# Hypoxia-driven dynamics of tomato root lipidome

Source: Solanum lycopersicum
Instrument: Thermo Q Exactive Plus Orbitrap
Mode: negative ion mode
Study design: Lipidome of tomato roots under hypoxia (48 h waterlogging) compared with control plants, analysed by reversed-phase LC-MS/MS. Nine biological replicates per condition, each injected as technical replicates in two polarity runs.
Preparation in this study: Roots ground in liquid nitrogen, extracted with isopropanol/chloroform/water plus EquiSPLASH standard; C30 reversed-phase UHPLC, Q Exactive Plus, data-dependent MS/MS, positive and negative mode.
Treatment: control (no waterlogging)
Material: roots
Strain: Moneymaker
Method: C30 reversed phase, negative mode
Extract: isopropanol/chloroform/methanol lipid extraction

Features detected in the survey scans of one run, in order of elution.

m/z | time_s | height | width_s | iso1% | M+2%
256.8751 | 1758 | 9.1e4 | 114 | - | -
286.8655 | 1760 | 2.2e5 | 191 | - | -
257.8765 | 1760 | 5.7e4 | 109 | - | -
178.8582 | 1764 | 1.9e5 | 144 | - | -
174.8601 | 1764 | 1.9e5 | 167 | - | -
212.8454 | 1764 | 1.0e5 | 92 | - | -
247.1187 | 1764 | 7.9e4 | 749 | - | -
453.4317 | 1764 | 7.6e4 | 139 | - | -
823.7917 | 1766 | 3.3e5 | 6 | - | -
439.4159 | 1769 | 7.3e4 | 156 | - | -
179.8561 | 1769 | 7.0e4 | 76 | - | -
288.8651 | 1771 | 3.8e5 | 352 | - | -
255.8222 | 1771 | 1.4e5 | 114 | - | -
213.8466 | 1771 | 1.3e5 | 141 | - | -
179.8595 | 1771 | 1.1e5 | 157 | - | -
211.8502 | 1773 | 2.8e5 | 165 | - | -
210.8484 | 1774 | 5.3e5 | 144 | - | -
206.8503 | 1774 | 5.3e5 | 169 | - | -
180.8550 | 1774 | 6.9e4 | 84 | - | -
146.9223 | 1774 | 6.1e4 | 15 | - | -
177.8592 | 1776 | 1.9e5 | 172 | - | -
259.8159 | 1776 | 7.1e4 | 112 | - | -
112.9976 | 1777 | 9.3e4 | 23 | - | -
223.0456 | 1781 | 1.2e5 | 953 | - | -
209.8493 | 1782 | 5.5e5 | 172 | - | -
214.8511 | 1782 | 3.6e5 | 146 | - | -
112.9809 | 1782 | 1.9e5 | 19 | - | -
182.8607 | 1782 | 1.3e5 | 92 | - | -
182.8560 | 1782 | 1.0e5 | 105 | - | -
257.8191 | 1784 | 1.7e5 | 96 | - | -
176.8583 | 1784 | 1.4e5 | 148 | - | -
194.8532 | 1786 | 6.8e4 | 135 | - | -
112.9805 | 1787 | 2.5e5 | 57 | - | -
112.9449 | 1789 | 1.9e5 | 24 | - | -
495.4786 | 1789 | 7.2e4 | 105 | - | -
216.8481 | 1790 | 1.4e5 | 105 | - | -
325.1846 | 1792 | 7.7e4 | 183 | - | -
222.0439 | 1794 | 5.8e4 | 207 | - | -
113.0246 | 1794 | 5.4e4 | 19 | - | -
214.8460 | 1800 | 2.7e5 | 156 | - | -
523.5096 | 1800 | 6.4e4 | 47 | - | -
100.9322 | 1802 | 5.4e5 | 24 | - | -
208.8483 | 1802 | 4.2e5 | 157 | - | -
180.8587 | 1802 | 2.8e5 | 146 | - | -
211.8458 | 1802 | 9.6e4 | 62 | - | -
386.2086 | 1802 | 8.3e4 | 172 | - | -
155.0704 | 1802 | 7.7e4 | 123 | - | -
395.1663 | 1805 | 1.6e5 | 134 | - | -
467.4472 | 1805 | 8.4e4 | 144 | - | -
215.0921 | 1805 | 6.8e4 | 250 | - | -
233.1656 | 1807 | 8.5e4 | 128 | - | -
425.4002 | 1807 | 6.4e4 | 109 | - | -
115.0023 | 1808 | 6.2e4 | 107 | - | -
128.0341 | 1810 | 8.7e4 | 1022 | - | -
481.4629 | 1810 | 7.5e4 | 162 | - | -
193.8542 | 1811 | 7.2e4 | 146 | - | -
359.1899 | 1816 | 3.8e5 | 585 | - | -
112.9802 | 1816 | 2.3e5 | 28 | - | -
396.1697 | 1818 | 6.0e4 | 55 | - | -
113.0230 | 1820 | 3.2e5 | 73 | - | -
198.8078 | 1821 | 1.7e5 | 96 | - | -
397.1632 | 1821 | 1.1e5 | 117 | - | -
369.1939 | 1821 | 7.8e4 | 37 | - | -
125.0959 | 1821 | 5.8e4 | 204 | - | -
179.8396 | 1823 | 5.2e5 | 133 | - | -
193.8149 | 1823 | 3.2e5 | 112 | - | -
537.5257 | 1823 | 6.7e4 | 40 | - | -
509.4939 | 1823 | 6.1e4 | 149 | 42 | -
190.8551 | 1823 | 6.0e4 | 113 | - | -
165.0548 | 1823 | 6.0e4 | 449 | - | -
473.1827 | 1824 | 1.5e5 | 136 | 29 | -
208.0611 | 1826 | 5.6e4 | 219 | - | -
138.0185 | 1828 | 4.8e5 | 348 | - | -
183.8338 | 1828 | 1.6e5 | 115 | - | -
162.0187 | 1828 | 1.5e5 | 866 | - | -
165.9781 | 1828 | 1.2e5 | 603 | - | -
203.7986 | 1828 | 6.3e4 | 63 | - | -
220.8139 | 1829 | 2.8e5 | 99 | - | -
397.3689 | 1829 | 5.8e4 | 94 | - | -
181.8367 | 1831 | 4.9e5 | 115 | - | -
416.2277 | 1831 | 2.5e5 | 206 | - | -
112.9804 | 1831 | 2.2e5 | 29 | - | -
112.9977 | 1831 | 8.5e4 | 37 | - | -
124.9901 | 1832 | 1.4e5 | 613 | - | -
158.8921 | 1832 | 7.3e4 | 26 | - | -
153.0547 | 1832 | 6.4e4 | 42 | - | -
242.1760 | 1832 | 5.5e4 | 129 | - | -
119.1065 | 1834 | 1.2e5 | 744 | - | -
239.0672 | 1834 | 1.1e5 | 629 | - | -
360.1935 | 1834 | 1.0e5 | 160 | - | -
369.2432 | 1834 | 7.6e4 | 23 | - | -
241.7578 | 1834 | 6.4e4 | 92 | - | -
160.8409 | 1836 | 2.3e5 | 96 | - | -
162.8381 | 1836 | 2.2e5 | 96 | - | -
165.0184 | 1836 | 1.0e5 | 292 | - | -
164.8351 | 1837 | 7.3e4 | 78 | - | -
339.2000 | 1837 | 5.8e4 | 251 | - | -
112.9717 | 1839 | 5.4e4 | 52 | - | -
119.9457 | 1841 | 8.6e4 | 122 | - | -
218.8168 | 1842 | 3.1e5 | 99 | - | -
